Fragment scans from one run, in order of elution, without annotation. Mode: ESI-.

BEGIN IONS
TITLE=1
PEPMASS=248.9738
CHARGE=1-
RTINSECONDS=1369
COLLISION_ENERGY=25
112.9850 822
136.9320 22
152.9175 21
180.9106 609
180.9734 27
198.9222 56
220.9076 22
235.2253 9
248.9741 999
END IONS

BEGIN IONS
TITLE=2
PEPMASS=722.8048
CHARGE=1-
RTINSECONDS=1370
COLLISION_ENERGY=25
102.9563 377
112.9849 823
174.9560 593
209.1194 246
265.8835 268
304.9147 999
382.8781 508
419.0596 247
434.8750 415
450.8633 604
458.3776 282
END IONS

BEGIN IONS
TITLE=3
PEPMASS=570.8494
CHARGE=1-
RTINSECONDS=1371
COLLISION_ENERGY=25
112.9851 30
174.9560 336
225.0590 29
278.9144 28
304.9152 999
310.8735 35
434.8734 343
554.6100 27
END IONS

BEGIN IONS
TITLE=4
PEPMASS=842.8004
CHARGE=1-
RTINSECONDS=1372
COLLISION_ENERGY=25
102.9562 303
112.9848 543
151.9500 280
174.9559 420
304.9149 972
368.8295 270
379.8748 344
418.9926 300
434.8742 999
570.7958 320
END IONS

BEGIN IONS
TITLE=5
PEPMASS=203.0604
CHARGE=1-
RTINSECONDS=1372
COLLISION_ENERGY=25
99.9250 11
114.9381 56
118.9658 97
146.9604 29
156.9988 45
157.0126 11
158.9969 40
161.0130 999
170.0924 13
173.9525 10
175.0652 25
201.0445 27
203.0606 244
END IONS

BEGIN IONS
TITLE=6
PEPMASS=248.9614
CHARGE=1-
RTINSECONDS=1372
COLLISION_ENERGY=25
112.9850 999
136.9318 32
152.9174 20
154.9739 11
180.9102 687
180.9726 33
198.9215 50
220.9061 27
END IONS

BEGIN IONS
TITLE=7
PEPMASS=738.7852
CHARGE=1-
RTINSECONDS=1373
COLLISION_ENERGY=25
84.0960 442
112.9850 999
168.0809 400
174.9558 464
175.1564 434
214.8759 875
301.9456 571
304.9150 538
398.8461 499
408.8735 555
466.8347 714
473.3757 465
548.5726 483
602.8094 452
627.8591 533
END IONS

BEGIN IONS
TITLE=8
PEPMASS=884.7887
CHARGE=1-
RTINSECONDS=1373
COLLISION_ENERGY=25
112.9849 999
129.9755 447
301.9466 681
408.8735 660
476.8613 805
873.9771 421
END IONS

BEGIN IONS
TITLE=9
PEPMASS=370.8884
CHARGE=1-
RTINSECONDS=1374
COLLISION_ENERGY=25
166.9238 999
174.9561 677
217.9032 169
234.9115 190
264.2754 127
302.8412 232
309.0462 144
END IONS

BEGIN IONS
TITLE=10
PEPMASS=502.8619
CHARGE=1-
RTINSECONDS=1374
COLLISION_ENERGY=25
170.1227 21
170.8366 23
174.9560 440
278.9160 36
304.9152 999
366.8986 29
434.8746 116
END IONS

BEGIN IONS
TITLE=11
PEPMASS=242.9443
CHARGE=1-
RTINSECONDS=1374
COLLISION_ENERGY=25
146.9608 260
148.9564 14
174.9559 999
END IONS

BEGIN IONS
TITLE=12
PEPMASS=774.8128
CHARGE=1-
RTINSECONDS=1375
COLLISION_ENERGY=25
112.9850 275
174.9559 252
304.9147 983
434.8737 999
502.8671 240
570.7892 210
597.7412 133
END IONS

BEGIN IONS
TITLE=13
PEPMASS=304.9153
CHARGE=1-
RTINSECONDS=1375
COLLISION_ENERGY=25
146.9608 165
174.9559 999
248.9247 12
276.9198 13
304.9149 39
END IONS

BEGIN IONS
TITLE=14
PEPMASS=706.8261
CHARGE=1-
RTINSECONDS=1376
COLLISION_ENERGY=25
112.9850 317
174.9559 280
214.8074 209
252.2607 92
304.9149 965
434.8749 999
502.8651 145
664.4926 85
END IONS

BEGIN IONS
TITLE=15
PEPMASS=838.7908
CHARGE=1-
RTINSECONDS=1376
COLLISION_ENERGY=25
112.9850 999
146.9620 488
301.9019 709
789.4511 590
END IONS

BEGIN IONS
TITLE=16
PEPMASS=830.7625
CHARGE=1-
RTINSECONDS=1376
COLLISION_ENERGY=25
112.9852 999
124.0842 518
158.8021 520
217.9013 673
299.6791 581
304.9145 650
419.8894 599
END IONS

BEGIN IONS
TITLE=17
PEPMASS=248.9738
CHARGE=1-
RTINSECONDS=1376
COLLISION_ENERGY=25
112.9849 983
136.9097 12
136.9317 16
152.9179 13
154.9727 10
180.9103 652
180.9733 30
198.9218 52
213.7976 33
220.9077 11
248.9740 999
END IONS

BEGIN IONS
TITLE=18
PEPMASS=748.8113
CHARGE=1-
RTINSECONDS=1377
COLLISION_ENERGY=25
112.9849 479
213.7502 400
213.7732 245
238.9148 131
247.0397 125
278.9149 265
358.1649 151
408.8747 999
471.3602 144
476.8633 501
531.6945 146
569.5003 150
691.8224 148
END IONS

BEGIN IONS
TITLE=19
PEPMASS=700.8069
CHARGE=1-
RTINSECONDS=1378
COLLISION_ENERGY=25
102.9567 133
112.9848 441
116.1293 101
129.9759 100
174.9560 259
216.1973 180
304.9154 999
419.0412 103
434.8716 484
452.1838 105
564.8366 180
END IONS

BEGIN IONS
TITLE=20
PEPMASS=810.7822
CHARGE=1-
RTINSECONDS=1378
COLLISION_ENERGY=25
112.9853 385
129.9750 362
168.9861 325
206.8574 305
217.9071 375
408.8743 427
538.8325 999
END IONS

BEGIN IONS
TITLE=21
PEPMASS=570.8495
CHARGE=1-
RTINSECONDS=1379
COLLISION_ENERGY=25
140.0952 25
143.8639 26
174.9559 321
213.9271 59
213.9507 51
298.8821 30
301.9402 35
304.8763 63
304.9150 999
304.9545 59
366.8934 31
434.8738 422
END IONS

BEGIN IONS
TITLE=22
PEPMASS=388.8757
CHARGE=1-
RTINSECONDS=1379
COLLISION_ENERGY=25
146.9617 59
158.8131 62
174.9563 999
217.9052 82
252.9115 206
END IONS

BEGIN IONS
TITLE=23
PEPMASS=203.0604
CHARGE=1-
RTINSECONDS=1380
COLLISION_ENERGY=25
114.9382 47
115.9195 12
118.9657 85
143.8640 12
146.9603 26
156.9544 10
156.9986 29
158.9972 47
161.0129 999
175.0656 20
184.8758 12
201.0448 30
203.0604 220
END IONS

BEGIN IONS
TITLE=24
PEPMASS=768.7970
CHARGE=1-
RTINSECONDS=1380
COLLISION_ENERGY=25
112.9850 620
174.9565 471
278.9182 229
298.2615 232
301.9465 290
304.9154 999
434.8737 364
454.8760 228
564.8348 468
684.1237 263
END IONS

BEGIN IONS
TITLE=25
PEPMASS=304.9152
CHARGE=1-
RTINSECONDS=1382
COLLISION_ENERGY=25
146.9608 170
174.9559 999
248.9253 13
276.9213 15
304.9147 36
END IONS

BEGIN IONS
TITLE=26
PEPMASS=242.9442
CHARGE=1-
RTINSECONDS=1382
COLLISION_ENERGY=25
146.9608 276
148.9563 16
174.9559 999
END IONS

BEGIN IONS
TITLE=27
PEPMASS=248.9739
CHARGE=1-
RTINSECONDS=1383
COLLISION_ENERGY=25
112.9849 872
136.9318 21
152.9177 20
180.9100 519
180.9726 29
198.9212 41
220.9119 11
248.9740 999
END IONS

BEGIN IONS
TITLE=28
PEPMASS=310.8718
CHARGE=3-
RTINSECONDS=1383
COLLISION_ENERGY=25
146.9611 37
174.9559 999
223.0408 10
242.9441 94
267.0299 13
282.8783 69
310.8735 66
END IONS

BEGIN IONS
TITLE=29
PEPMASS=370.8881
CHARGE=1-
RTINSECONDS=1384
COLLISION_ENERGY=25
166.9239 999
174.9564 554
193.2322 98
214.8093 261
234.9135 207
275.8196 99
359.9996 118
362.6895 143
END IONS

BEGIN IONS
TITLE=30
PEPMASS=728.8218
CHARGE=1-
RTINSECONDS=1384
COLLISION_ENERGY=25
112.9851 654
174.9560 541
185.8424 215
192.0946 235
242.9444 321
304.9158 999
388.8884 284
430.8901 262
677.0350 273
END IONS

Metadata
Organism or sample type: Homo sapiens
MS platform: ABI Sciex 6600 TripleTOF
Study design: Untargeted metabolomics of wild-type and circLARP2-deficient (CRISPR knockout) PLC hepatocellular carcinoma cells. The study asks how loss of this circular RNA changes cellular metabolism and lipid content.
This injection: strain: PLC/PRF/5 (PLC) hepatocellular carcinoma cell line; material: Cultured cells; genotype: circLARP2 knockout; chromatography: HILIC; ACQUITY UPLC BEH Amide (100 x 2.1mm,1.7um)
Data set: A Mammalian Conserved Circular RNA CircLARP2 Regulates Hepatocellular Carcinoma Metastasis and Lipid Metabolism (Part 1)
